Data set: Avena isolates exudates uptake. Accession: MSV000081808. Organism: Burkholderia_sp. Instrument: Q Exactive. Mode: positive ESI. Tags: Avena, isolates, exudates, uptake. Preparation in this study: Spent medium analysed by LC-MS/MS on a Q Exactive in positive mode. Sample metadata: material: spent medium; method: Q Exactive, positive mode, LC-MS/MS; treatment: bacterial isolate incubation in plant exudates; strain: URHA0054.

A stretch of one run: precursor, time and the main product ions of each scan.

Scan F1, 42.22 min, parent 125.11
m/z | 57.052 | 69.046 | 106.107 | 109.130 | 111.021 | 125.108
int | 9 | 20 | 11 | 10 | 144 | 1000

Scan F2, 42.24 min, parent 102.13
m/z | 59.061 | 60.046 | 60.065 | 74.097 | 102.129
int | 1000 | 52 | 75 | 77 | 655

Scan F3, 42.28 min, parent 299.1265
m/z | 91.952 | 130.835 | 130.939 | 138.885 | 153.014 | 187.002 | 199.811 | 243.064
int | 59 | 61 | 380 | 59 | 126 | 1000 | 64 | 108

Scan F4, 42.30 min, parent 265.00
m/z | 223.978 | 241.988 | 256.004
int | 404 | 1000 | 316

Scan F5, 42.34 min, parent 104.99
m/z | 60.082
int | 1000

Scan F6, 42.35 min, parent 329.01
m/z | 98.985 | 174.992 | 176.990 | 251.000 | 252.999
int | 1000 | 262 | 159 | 67 | 50

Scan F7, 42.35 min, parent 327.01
m/z | 98.985 | 174.993 | 251.001
int | 1000 | 625 | 252

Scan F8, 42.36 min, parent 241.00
m/z | 54.068 | 99.875 | 148.840 | 150.940 | 180.918 | 213.992 | 216.130 | 223.977 | 232.004
int | 99 | 111 | 117 | 123 | 135 | 1000 | 124 | 229 | 289

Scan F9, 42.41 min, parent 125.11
m/z | 80.871 | 102.109 | 111.021 | 111.096 | 125.108
int | 26 | 26 | 307 | 28 | 1000

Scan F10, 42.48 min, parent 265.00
m/z | 223.978 | 241.988 | 256.004
int | 374 | 1000 | 285

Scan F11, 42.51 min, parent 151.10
m/z | 59.074 | 84.044 | 89.061 | 107.086
int | 367 | 168 | 1000 | 166

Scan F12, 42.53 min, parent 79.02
m/z | 61.012 | 62.019 | 63.999 | 79.022
int | 152 | 32 | 725 | 1000

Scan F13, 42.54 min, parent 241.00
m/z | 111.060 | 173.038 | 195.996 | 213.993 | 223.978 | 232.003
int | 158 | 152 | 175 | 1000 | 630 | 772

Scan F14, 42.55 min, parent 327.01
m/z | 98.985 | 174.993 | 251.000
int | 1000 | 534 | 211

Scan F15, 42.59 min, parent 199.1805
m/z | 69.071 | 74.097 | 100.076 | 111.118 | 199.181
int | 113 | 1000 | 375 | 161 | 922

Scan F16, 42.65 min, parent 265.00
m/z | 223.977 | 241.988 | 256.004
int | 415 | 1000 | 282

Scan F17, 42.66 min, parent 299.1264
m/z | 104.948 | 130.939 | 153.014 | 187.001 | 243.065
int | 53 | 479 | 71 | 1000 | 117

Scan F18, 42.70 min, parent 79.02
m/z | 61.012 | 62.019 | 63.999 | 79.022
int | 168 | 65 | 774 | 1000

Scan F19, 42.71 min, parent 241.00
m/z | 73.029 | 74.970 | 126.030 | 139.055 | 213.993 | 223.978 | 232.004
int | 120 | 101 | 116 | 130 | 1000 | 475 | 545

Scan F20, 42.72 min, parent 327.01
m/z | 98.985 | 174.993 | 251.001
int | 1000 | 517 | 184

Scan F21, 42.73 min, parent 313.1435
m/z | 56.962 | 58.002 | 86.067 | 91.055 | 149.024 | 272.970
int | 48 | 45 | 55 | 1000 | 465 | 336

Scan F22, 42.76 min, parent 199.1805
m/z | 69.071 | 74.097 | 100.076 | 111.118 | 199.181
int | 121 | 1000 | 294 | 147 | 707

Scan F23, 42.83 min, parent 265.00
m/z | 223.978 | 241.988 | 256.004
int | 353 | 1000 | 315

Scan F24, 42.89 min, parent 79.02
m/z | 61.012 | 63.999 | 79.022
int | 283 | 708 | 1000

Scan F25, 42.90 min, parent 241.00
m/z | 84.899 | 168.070 | 213.993 | 223.978 | 232.003
int | 154 | 171 | 1000 | 641 | 843

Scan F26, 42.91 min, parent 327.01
m/z | 98.985 | 174.992 | 251.000
int | 1000 | 424 | 185

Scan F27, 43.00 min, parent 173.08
m/z | 89.072 | 101.060 | 155.071 | 173.079
int | 150 | 59 | 51 | 1000

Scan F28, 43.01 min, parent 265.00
m/z | 223.978 | 241.988 | 256.004
int | 408 | 1000 | 321
